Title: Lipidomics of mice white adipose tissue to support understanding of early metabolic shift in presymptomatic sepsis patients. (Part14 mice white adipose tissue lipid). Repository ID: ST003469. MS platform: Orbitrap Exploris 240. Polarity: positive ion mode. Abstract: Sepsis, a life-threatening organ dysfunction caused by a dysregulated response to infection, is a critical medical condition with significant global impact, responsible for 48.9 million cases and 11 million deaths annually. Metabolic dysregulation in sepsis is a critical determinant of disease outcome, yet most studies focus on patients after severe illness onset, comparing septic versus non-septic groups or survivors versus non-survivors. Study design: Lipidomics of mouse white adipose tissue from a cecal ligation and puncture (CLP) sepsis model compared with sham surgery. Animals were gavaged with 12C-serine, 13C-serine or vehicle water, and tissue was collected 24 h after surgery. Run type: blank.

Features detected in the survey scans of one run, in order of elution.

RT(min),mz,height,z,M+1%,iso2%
17.66,992.959,1.4e5,1,70,-
17.66,941.851,1.1e5,1,42,-
17.66,836.623,7.2e4,-,-,-
17.66,847.618,7.2e4,-,-,-
17.66,225.043,7.0e4,-,-,-
17.66,825.605,6.8e4,-,-,-
17.66,920.558,5.5e4,-,-,-
17.66,497.424,5.4e4,-,-,-
17.66,852.801,5.3e4,-,-,-
17.67,753.561,9.0e4,-,-,-
17.67,996.604,7.9e4,-,-,-
17.67,856.637,7.8e4,-,-,-
17.67,767.561,7.2e4,-,-,-
17.67,819.597,5.8e4,-,-,-
17.68,834.222,1.1e5,-,-,-
17.69,718.531,6.2e4,-,-,-
17.69,972.388,5.9e4,-,-,-
17.69,212.143,5.4e4,-,-,-
17.71,906.259,5.8e4,-,-,-
17.71,1072.794,5.2e4,-,-,-
17.72,761.224,7.7e4,-,-,-
17.72,780.570,5.5e4,-,-,-
17.73,789.576,9.2e4,-,-,-
17.73,876.641,8.2e4,-,-,-
17.73,585.443,6.6e4,-,-,-
17.73,796.582,6.5e4,-,-,-
17.73,535.335,6.4e4,-,-,-
17.73,658.478,5.3e4,-,-,-
17.73,779.577,5.2e4,-,-,-
17.73,251.185,5.0e4,-,-,-
17.74,950.911,1.3e5,1,56,-
17.74,1006.974,9.0e4,1,89,-
17.74,521.829,7.7e4,-,-,-
17.74,801.588,7.1e4,-,-,-
17.74,614.448,5.2e4,-,-,-
17.76,1130.331,7.2e4,-,-,-
17.76,894.662,6.4e4,-,-,-
17.76,892.299,5.9e4,-,-,-
17.76,981.598,5.7e4,-,-,-
17.76,934.028,5.2e4,-,-,-
17.76,406.389,5.0e4,-,-,-
17.77,1042.772,7.6e4,-,-,-
17.77,848.627,5.4e4,-,-,-
17.78,840.625,8.3e4,-,-,-
17.78,565.855,7.0e4,-,-,-
17.78,281.052,5.4e4,-,-,-
17.78,436.261,5.1e4,-,-,-
17.78,1034.823,5.0e4,-,-,-
17.79,733.548,9.9e4,-,-,-
17.79,557.348,6.4e4,-,-,-
17.79,1091.744,4.9e4,-,-,-
17.81,776.573,1.0e5,-,-,-
17.81,760.058,6.7e4,-,-,-
17.81,788.681,6.5e4,-,-,-
17.81,631.393,6.3e4,-,-,-
17.81,590.551,5.6e4,-,-,-
17.81,559.425,5.0e4,-,-,-
17.82,856.305,1.0e5,-,-,-
17.82,835.616,8.2e4,-,-,-
17.82,769.566,7.9e4,-,-,-
17.82,1100.814,5.1e4,-,-,-
17.82,352.898,5.0e4,-,-,-
17.83,834.616,7.3e4,-,-,-
17.83,993.742,6.3e4,-,-,-
17.83,584.359,5.3e4,-,-,-
17.84,832.241,8.8e4,1,48,-
17.84,749.549,6.4e4,-,-,-
17.84,652.412,5.0e4,-,-,-
17.85,832.607,1.1e5,-,-,-
17.85,300.202,5.4e4,-,-,-
17.86,964.925,1.1e5,1,68,-
17.86,439.382,5.6e4,-,-,-
17.86,1030.760,5.6e4,-,-,-
17.86,466.374,5.1e4,-,-,-
17.86,498.364,5.1e4,-,-,-
17.87,818.594,8.8e4,1,60,-
17.87,1020.989,8.5e4,1,79,-
17.87,755.555,7.6e4,-,-,-
17.87,825.604,6.4e4,-,-,-
17.87,956.709,6.3e4,-,-,-
17.87,786.700,6.3e4,-,-,-
17.87,953.581,5.0e4,-,-,-
17.88,661.496,8.2e4,-,-,-
17.88,491.309,6.8e4,-,-,-
17.88,695.522,6.3e4,-,-,-
17.88,672.491,6.1e4,-,-,-
17.88,614.410,5.8e4,-,-,-
17.88,865.530,5.5e4,-,-,-
17.88,537.168,5.3e4,-,-,-
17.89,760.548,7.9e4,-,-,-
17.89,789.577,6.9e4,-,-,-
17.89,239.103,5.8e4,-,-,-
17.89,579.362,5.3e4,-,-,-
17.89,983.717,5.2e4,-,-,-
17.90,1043.273,1.0e5,-,-,-
17.90,1048.803,7.0e4,-,-,-
17.90,497.424,5.5e4,-,-,-
17.91,927.689,9.2e4,-,-,-
17.91,753.562,8.8e4,-,-,-
17.91,762.181,8.1e4,-,-,-
